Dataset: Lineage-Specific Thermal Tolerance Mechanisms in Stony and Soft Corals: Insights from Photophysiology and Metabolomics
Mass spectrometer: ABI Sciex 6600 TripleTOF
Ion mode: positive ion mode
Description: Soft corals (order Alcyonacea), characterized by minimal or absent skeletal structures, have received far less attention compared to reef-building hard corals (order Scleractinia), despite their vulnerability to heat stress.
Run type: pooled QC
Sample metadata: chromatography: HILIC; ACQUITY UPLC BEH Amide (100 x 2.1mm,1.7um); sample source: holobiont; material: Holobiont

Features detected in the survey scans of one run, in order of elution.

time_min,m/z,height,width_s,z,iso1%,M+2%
5.34,98.096,1.2e7,3,1,8,-
5.34,423.137,1.1e7,4,-,-,-
5.34,147.078,5.9e6,10,-,-,-
5.34,397.161,4.9e6,4,-,-,-
5.34,208.100,4.9e6,4,-,-,-
5.34,351.101,4.7e6,4,1,26,-
5.34,329.102,4.6e6,5,-,-,-
5.34,198.053,4.3e6,6,-,-,-
5.34,548.185,3.5e6,7,-,-,-
5.34,496.143,3.4e6,4,1,47,-
5.34,72.081,3.3e6,10,-,-,-
5.34,438.157,2.1e6,6,-,-,-
5.34,198.112,2.1e6,4,-,-,-
5.34,518.141,1.3e6,4,-,-,-
5.34,514.156,1.3e6,3,-,-,-
5.34,481.168,1.2e6,3,-,-,-
5.34,94.065,1.1e6,8,-,-,-
5.34,172.087,1.1e6,20,-,-,-
5.34,165.113,1.0e6,30,-,-,-
5.34,139.087,1.0e6,28,-,-,-
5.35,168.063,9.6e6,10,-,-,-
5.35,190.045,8.9e6,7,-,-,-
5.35,498.178,8.7e6,4,1,40,29
5.35,303.155,7.1e6,3,-,-,-
5.35,474.176,6.8e6,4,1,27,-
5.35,625.242,6.8e6,4,1,53,35
5.35,480.181,5.2e6,4,1,29,-
5.35,647.224,4.9e6,3,1,43,39
5.35,351.083,4.6e6,5,1,16,-
5.35,502.149,4.2e6,3,1,51,35
5.35,233.113,4.1e6,5,-,-,-
5.35,329.119,3.8e6,4,1,22,-
5.35,641.218,3.4e6,3,1,33,-
5.35,149.027,3.0e6,3,-,-,-
5.35,663.200,2.8e6,3,-,-,-
5.35,502.165,2.2e6,4,-,-,-
5.35,669.206,1.8e6,3,-,-,-
5.35,246.056,1.3e6,3,-,-,-
5.35,370.129,1.2e6,3,-,-,-
5.35,96.081,1.1e6,6,-,-,-
5.36,415.171,7.8e6,5,-,-,-
5.36,164.128,4.7e6,25,-,-,-
5.36,549.219,4.1e6,4,-,-,-
5.36,666.270,3.3e6,8,1,21,-
5.36,297.185,3.0e6,9,-,-,-
5.36,183.113,2.2e6,4,-,-,-
5.36,183.149,2.1e6,4,-,-,-
5.36,301.139,1.5e6,5,-,-,-
5.36,289.139,1.5e6,8,-,-,-
5.36,101.073,1.4e6,7,-,-,-
5.36,422.151,1.4e6,4,-,-,-
5.36,562.374,1.3e6,7,-,-,-
5.36,218.094,1.3e6,6,-,-,-
5.36,172.097,1.2e6,7,-,-,-
5.37,200.139,1.7e6,3,-,-,-
5.37,329.171,1.4e6,12,-,-,-
5.37,123.092,1.3e6,17,-,-,-
5.38,146.075,1.1e7,5,-,-,-
5.38,132.077,7.9e6,4,-,-,-
5.38,80.050,2.7e6,12,-,-,-
5.38,100.072,1.9e6,9,-,-,-
5.38,142.086,1.6e6,19,-,-,-
5.38,209.103,1.1e6,23,-,-,-
5.39,196.133,1.2e7,5,1,11,-
5.39,244.049,2.6e6,13,-,-,-
5.39,219.098,2.1e6,12,-,-,-
5.39,182.092,1.9e6,17,-,-,-
5.39,158.071,1.1e6,31,-,-,-
5.40,83.060,7.9e6,20,-,-,-
5.40,274.105,7.2e6,3,-,-,-
5.40,98.071,6.7e6,29,-,-,-
5.40,190.107,5.8e6,9,-,-,-
5.40,254.161,3.7e6,9,-,-,-
5.40,98.060,3.2e6,21,-,-,-
5.40,171.063,3.0e6,3,-,-,-
5.40,98.975,2.2e6,15,-,-,-
5.40,201.087,2.1e6,19,-,-,-
5.40,298.137,2.1e6,3,-,-,-
5.40,340.123,1.6e6,3,-,-,-
5.40,140.093,1.5e6,23,-,-,-
5.40,237.146,1.2e6,3,-,-,-
5.41,183.062,5.1e6,3,-,-,-
5.41,125.082,4.2e6,50,-,-,-
5.41,276.155,1.4e6,3,-,-,-
5.41,226.074,1.3e6,5,-,-,-
5.42,194.117,8.8e6,7,1,10,-
5.42,100.078,3.9e6,5,-,-,-
5.42,250.054,2.3e6,17,-,-,-
5.42,168.077,1.1e6,9,-,-,-
5.43,126.077,9.2e6,15,-,-,-
5.43,118.086,9.2e6,15,-,-,-
5.43,201.123,1.9e6,4,-,-,-
5.43,138.066,1.5e6,46,-,-,-
5.43,266.031,1.4e6,12,-,-,-
5.43,168.102,1.0e6,5,-,-,-
5.45,148.043,7.3e6,5,-,-,-
5.45,98.071,6.2e6,9,-,-,-
5.45,76.076,5.5e6,4,-,-,-
5.45,162.067,3.7e6,9,-,-,-
5.45,111.067,3.6e6,14,-,-,-
5.45,272.035,1.4e6,12,-,-,-
5.45,162.088,1.1e6,4,-,-,-
5.45,804.329,1.1e6,9,-,-,-
5.45,81.045,1.0e6,36,-,-,-
5.46,291.130,7.0e6,9,1,12,-
5.46,160.133,3.6e6,4,-,-,-
5.46,162.085,3.2e6,16,-,-,-
5.46,164.093,2.4e6,33,-,-,-
5.46,161.082,2.4e6,43,-,-,-
5.46,244.165,2.3e6,4,-,-,-
5.46,177.077,1.0e6,21,-,-,-
5.47,146.075,5.5e6,7,-,-,-
5.47,306.155,2.5e6,5,-,-,-
5.47,215.139,2.0e6,4,-,-,-
5.47,173.082,1.7e6,34,-,-,-
5.47,173.128,1.5e6,3,-,-,-
5.47,377.138,1.5e6,8,-,-,-
5.47,124.039,1.5e6,5,-,-,-
5.47,114.103,1.4e6,6,-,-,-
5.47,311.182,1.3e6,3,-,-,-
5.48,152.074,7.6e6,3,-,-,-
5.48,182.117,3.5e6,5,-,-,-
5.48,136.087,2.1e6,48,-,-,-
5.49,173.092,6.5e6,6,-,-,-
5.49,183.076,2.8e6,5,-,-,-
5.50,117.055,1.1e7,3,-,-,-
5.50,114.091,8.3e6,19,-,-,-
5.50,177.126,7.9e6,4,-,-,-
5.50,85.028,7.0e6,4,-,-,-
5.50,229.168,1.8e6,4,-,-,-
5.50,196.097,1.3e6,8,-,-,-
5.50,252.144,1.3e6,4,-,-,-
5.50,179.093,1.0e6,28,-,-,-
5.51,143.082,9.6e6,3,-,-,-
5.51,292.114,3.7e6,6,-,-,-
5.51,258.145,1.9e6,3,-,-,-
5.51,181.097,1.9e6,7,-,-,-
5.51,201.113,1.3e6,7,-,-,-
5.51,97.040,1.3e6,23,-,-,-
5.52,175.108,4.0e6,5,-,-,-
5.52,141.066,1.4e6,8,-,-,-
5.52,75.055,1.2e6,16,-,-,-
5.53,540.219,1.3e7,3,-,-,-
5.53,415.171,6.8e6,3,1,17,-
5.53,384.177,5.4e6,3,-,-,-
5.53,549.219,5.2e6,3,-,-,-
5.53,554.235,4.7e6,3,-,-,-
5.53,666.271,4.5e6,3,-,-,-
5.53,429.187,4.0e6,3,-,-,-
5.53,397.161,3.9e6,3,-,-,-
5.53,423.138,3.7e6,3,-,-,-
5.53,297.185,3.4e6,3,-,-,-
5.53,535.204,2.9e6,3,-,-,-
5.53,447.198,2.8e6,2,-,-,-
5.53,400.171,2.2e6,3,-,-,-
5.53,158.081,1.4e6,11,-,-,-
5.53,153.077,1.2e6,17,-,-,-
5.53,258.097,1.0e6,9,-,-,-
5.55,104.071,3.2e6,5,-,-,-
5.55,232.110,3.0e6,5,-,-,-
5.55,186.077,1.7e6,13,-,-,-
5.56,172.133,9.5e6,5,-,-,-
5.56,365.106,8.1e6,3,-,-,-
5.56,120.066,7.8e6,3,-,-,-
5.56,162.067,3.8e6,7,-,-,-
5.56,120.056,2.5e6,34,-,-,-
5.56,234.121,2.0e6,3,-,-,-
5.56,127.062,1.1e6,16,-,-,-
5.56,247.004,1.0e6,9,-,-,-
5.57,99.055,5.4e6,34,-,-,-
5.57,112.062,3.8e6,17,-,-,-
5.57,144.066,3.4e6,12,-,-,-
5.57,212.139,2.8e6,5,-,-,-
5.57,248.140,2.7e6,6,-,-,-
5.57,102.066,2.2e6,12,-,-,-
5.57,245.113,2.0e6,5,-,-,-
5.57,381.079,2.0e6,3,-,-,-
5.57,127.073,1.7e6,19,-,-,-
5.57,214.155,1.2e6,5,-,-,-
5.57,112.051,1.2e6,29,-,-,-
5.58,126.078,8.7e6,9,1,7,8
5.58,98.071,6.5e6,13,-,-,-
5.58,230.114,2.2e6,4,-,-,-
5.58,114.066,1.6e6,16,-,-,-
5.58,126.066,1.5e6,36,-,-,-
5.58,137.082,1.4e6,31,-,-,-
5.58,188.128,1.4e6,17,-,-,-
5.58,141.077,1.0e6,8,-,-,-
5.59,250.095,1.0e7,3,1,11,-
5.59,122.071,6.2e6,27,-,-,-
5.59,129.066,3.4e6,4,-,-,-
5.59,135.067,2.5e6,28,-,-,-
5.59,87.055,2.5e6,23,-,-,-
5.59,99.067,2.3e6,22,-,-,-
5.59,145.109,1.7e6,5,-,-,-
5.59,199.108,1.6e6,4,-,-,-
5.59,159.067,1.3e6,21,-,-,-
5.59,73.076,1.2e6,31,-,-,-
5.59,172.084,1.1e6,7,-,-,-
5.60,679.282,1.4e7,3,1,27,-
5.60,540.219,1.4e7,3,1,29,-
5.60,549.220,7.8e6,3,-,-,-
5.60,703.223,7.4e6,2,-,-,-
5.60,415.171,6.6e6,3,-,-,-
5.60,439.111,6.3e6,3,-,-,-
5.60,288.131,6.3e6,4,-,-,-
5.60,554.234,5.5e6,3,1,37,-
5.60,453.127,5.2e6,3,-,-,-
5.60,383.145,5.2e6,3,-,-,-
5.60,717.238,4.6e6,2,-,-,-
5.60,344.218,4.5e6,4,1,19,-
5.60,384.177,4.4e6,3,-,-,-
5.60,587.175,4.3e6,2,-,-,-
5.60,88.076,4.1e6,13,-,-,-
5.60,578.175,3.8e6,3,-,-,-
5.60,397.161,3.7e6,3,-,-,-
5.60,244.142,3.2e6,4,-,-,-
5.60,429.187,3.2e6,3,-,-,-
5.60,433.182,2.8e6,3,-,-,-
5.60,413.173,2.7e6,4,-,-,-
5.60,508.192,2.6e6,3,-,-,-
5.60,149.082,2.5e6,38,-,-,-
5.60,633.241,2.5e6,3,-,-,-
5.60,562.373,2.5e6,3,-,-,-
5.60,535.203,2.4e6,4,-,-,-
5.60,243.098,2.2e6,4,-,-,-
5.60,405.107,2.1e6,3,-,-,-
5.60,75.789,1.7e6,3,-,-,-
5.60,285.145,1.5e6,5,-,-,-
5.60,186.100,1.3e6,3,-,-,-
5.60,295.153,1.3e6,5,-,-,-
5.61,170.118,1.2e7,4,1,8,-
5.61,100.051,4.8e6,39,-,-,-
5.61,131.082,4.6e6,23,-,-,-
5.61,341.110,2.6e6,3,-,-,-
5.61,221.993,1.5e6,5,-,-,-
5.61,208.118,1.1e6,22,-,-,-
5.62,94.930,5.2e6,3,-,-,-
5.62,102.091,4.3e6,9,-,-,-
5.62,217.155,2.8e6,4,-,-,-
5.62,113.071,2.6e6,27,-,-,-
5.62,172.097,1.7e6,5,-,-,-
5.62,208.100,1.6e6,3,-,-,-
5.62,187.144,1.3e6,5,-,-,-
5.62,115.050,1.1e6,35,-,-,-
5.63,186.113,3.2e6,8,-,-,-
5.64,627.154,8.8e6,3,1,22,9
5.64,201.123,6.9e6,3,1,11,-
5.64,606.225,1.1e6,3,-,-,-
5.66,665.110,9.8e5,3,-,-,-
5.67,198.113,8.4e6,4,1,13,-
5.67,214.108,1.6e6,26,-,-,-
5.67,228.123,1.3e6,7,-,-,-
5.68,94.930,1.3e7,3,-,-,-
5.68,176.092,7.8e6,5,1,7,-
5.68,96.928,2.2e6,7,-,-,-
5.68,508.666,2.1e6,7,-,-,-
5.68,412.765,1.9e6,7,-,-,-
5.68,130.098,1.2e6,12,-,-,-
5.69,314.788,6.1e6,8,-,-,-
5.69,370.754,4.4e6,7,-,-,-
5.69,452.700,4.1e6,8,-,-,-
5.69,578.175,4.1e6,4,1,26,-
5.69,703.223,4.0e6,7,-,-,-
5.69,316.786,2.1e6,9,-,-,-
5.69,454.698,2.0e6,8,-,-,-
5.69,372.752,1.8e6,8,-,-,-
5.69,592.191,1.6e6,9,-,-,-
5.69,462.127,1.5e6,3,-,-,-
5.69,297.185,1.4e6,5,-,-,-
5.69,157.097,1.4e6,3,-,-,-
5.69,550.677,1.3e6,6,-,-,-
5.70,289.139,6.5e6,4,1,15,-
5.70,590.612,2.3e6,7,1,26,76
5.70,606.643,1.1e6,8,-,-,-
5.71,135.047,8.3e6,2,1,12,-
5.71,90.055,5.4e6,4,-,-,-
5.71,251.124,1.9e6,3,-,-,-
5.71,510.664,1.3e6,7,-,-,-
5.71,133.074,1.3e6,4,-,-,-
5.71,177.088,1.2e6,27,-,-,-
5.72,227.139,2.0e6,3,-,-,-
5.72,215.139,1.1e6,5,-,-,-
5.73,212.128,2.6e6,5,-,-,-
5.73,205.138,2.6e6,26,-,-,-
5.73,182.058,2.6e6,4,-,-,-
5.73,197.129,1.8e6,4,-,-,-
5.73,204.042,1.5e6,3,-,-,-
5.73,276.155,1.1e6,4,-,-,-
5.73,436.726,1.1e6,11,-,-,-
5.74,121.089,1.1e7,4,1,8,-
5.74,167.083,4.7e6,4,-,-,-
5.74,148.076,2.8e6,3,-,-,-
5.74,244.129,2.2e6,4,-,-,-
5.74,120.081,2.1e6,4,-,-,-
5.74,210.112,2.0e6,5,-,-,-
5.74,272.161,1.6e6,3,-,-,-
5.74,107.073,1.0e6,4,-,-,-
5.75,118.086,6.0e6,9,-,-,-
5.75,133.105,5.5e6,3,-,-,-
5.75,172.084,1.1e6,5,-,-,-
5.77,376.929,1.8e6,15,-,-,-
5.77,347.208,1.7e6,7,-,-,-
5.78,226.119,7.3e6,3,-,-,-
5.78,184.133,3.5e6,5,-,-,-
5.78,160.902,3.2e6,17,-,-,-
5.78,186.087,1.8e6,3,-,-,-
5.78,292.139,1.6e6,3,-,-,-
5.78,186.124,1.5e6,6,-,-,-
5.78,142.086,1.3e6,3,-,-,-
5.78,298.813,1.3e6,7,-,-,-
5.78,338.127,1.2e6,6,-,-,-
5.79,182.117,4.9e6,3,-,-,-
5.79,278.952,2.5e6,17,-,-,-
5.79,186.113,2.0e6,8,-,-,-
5.79,196.097,1.9e6,4,-,-,-
5.79,294.929,1.2e6,13,-,-,-
5.79,280.950,1.1e6,12,-,-,-
5.80,170.058,9.6e6,3,-,-,-
5.80,133.099,9.5e6,4,-,-,-
5.81,102.091,1.2e7,3,-,-,-
5.81,179.074,8.4e6,4,-,-,-
5.81,117.055,4.9e6,4,-,-,-
5.81,182.081,1.1e6,3,-,-,-
5.82,200.068,2.0e6,3,-,-,-
5.82,190.144,1.8e6,4,-,-,-
5.83,163.110,1.0e7,4,-,-,-
5.83,170.118,2.4e6,7,-,-,-
5.84,85.029,8.6e6,5,-,-,-
5.84,114.091,5.9e6,19,-,-,-
5.84,107.073,4.6e6,3,-,-,-
5.85,203.139,3.4e6,5,-,-,-
5.85,109.076,2.4e6,21,-,-,-
5.87,174.135,2.3e6,5,-,-,-
5.87,94.065,1.1e6,7,-,-,-
5.88,214.109,1.9e6,7,-,-,-
5.88,144.982,1.9e6,38,-,-,-
5.88,123.092,1.7e6,11,-,-,-
5.88,213.088,1.6e6,6,-,-,-
5.89,199.108,4.5e6,5,-,-,-
5.89,267.096,4.1e6,4,-,-,-
5.89,197.092,3.1e6,5,-,-,-
5.89,199.071,3.1e6,5,-,-,-
5.89,137.071,2.0e6,5,-,-,-
5.90,185.092,6.5e6,5,-,-,-
5.90,209.092,6.0e6,4,-,-,-
5.90,184.084,5.4e6,5,-,-,-
5.90,130.098,2.2e6,4,-,-,-
5.90,154.084,2.0e6,17,-,-,-
5.90,183.077,2.0e6,6,-,-,-
5.90,187.098,1.8e6,5,-,-,-
5.90,103.050,1.3e6,16,-,-,-
5.91,161.063,1.2e7,4,1,18,-
5.91,227.102,7.2e6,5,-,-,-
5.91,160.133,4.4e6,3,-,-,-
5.91,101.035,2.3e6,9,-,-,-
5.91,175.098,2.2e6,19,-,-,-
5.91,200.093,1.8e6,16,-,-,-
5.92,159.076,1.4e7,3,-,-,-
5.92,245.185,6.7e6,3,-,-,-
5.92,311.047,3.0e6,7,-,-,-
5.92,183.061,1.8e6,3,-,-,-
5.92,156.102,1.7e6,2,-,-,-
5.92,554.235,1.5e6,5,-,-,-
5.92,197.069,1.5e6,3,-,-,-
5.92,73.076,1.1e6,6,-,-,-
5.93,300.192,1.1e7,3,1,16,-
5.93,84.056,3.7e6,13,-,-,-
5.93,439.112,2.4e6,9,-,-,-
5.93,171.113,1.9e6,3,-,-,-
5.93,453.127,1.2e6,9,-,-,-
5.94,130.050,5.1e6,4,-,-,-
5.94,112.062,4.2e6,7,-,-,-
5.94,183.113,3.0e6,3,-,-,-
5.94,415.171,2.5e6,10,-,-,-
5.94,384.176,1.5e6,9,-,-,-
5.94,96.044,1.1e6,13,-,-,-
5.94,152.082,1.1e6,13,-,-,-
5.94,186.087,1.1e6,5,-,-,-
5.94,200.103,1.1e6,5,-,-,-
5.94,397.160,1.1e6,9,-,-,-
5.94,189.113,1.0e6,13,-,-,-
5.94,102.055,1.0e6,11,-,-,-
5.95,194.127,5.0e6,13,-,-,-
5.95,176.092,3.6e6,11,-,-,-
5.95,217.154,2.1e6,3,-,-,-
5.95,177.066,1.6e6,13,-,-,-
5.95,199.098,1.4e6,13,-,-,-
5.95,140.082,1.1e6,9,-,-,-
5.95,166.052,1.1e6,11,-,-,-
5.96,171.076,5.2e6,17,-,-,-
5.96,111.067,3.8e6,38,-,-,-
5.96,214.144,3.5e6,9,-,-,-
5.96,174.087,3.0e6,6,-,-,-
5.96,87.055,2.9e6,19,-,-,-
5.96,157.061,1.9e6,5,-,-,-
5.96,192.108,1.8e6,7,-,-,-
5.96,164.081,1.5e6,10,-,-,-
5.96,127.073,1.4e6,7,-,-,-
5.96,147.067,1.0e6,8,-,-,-
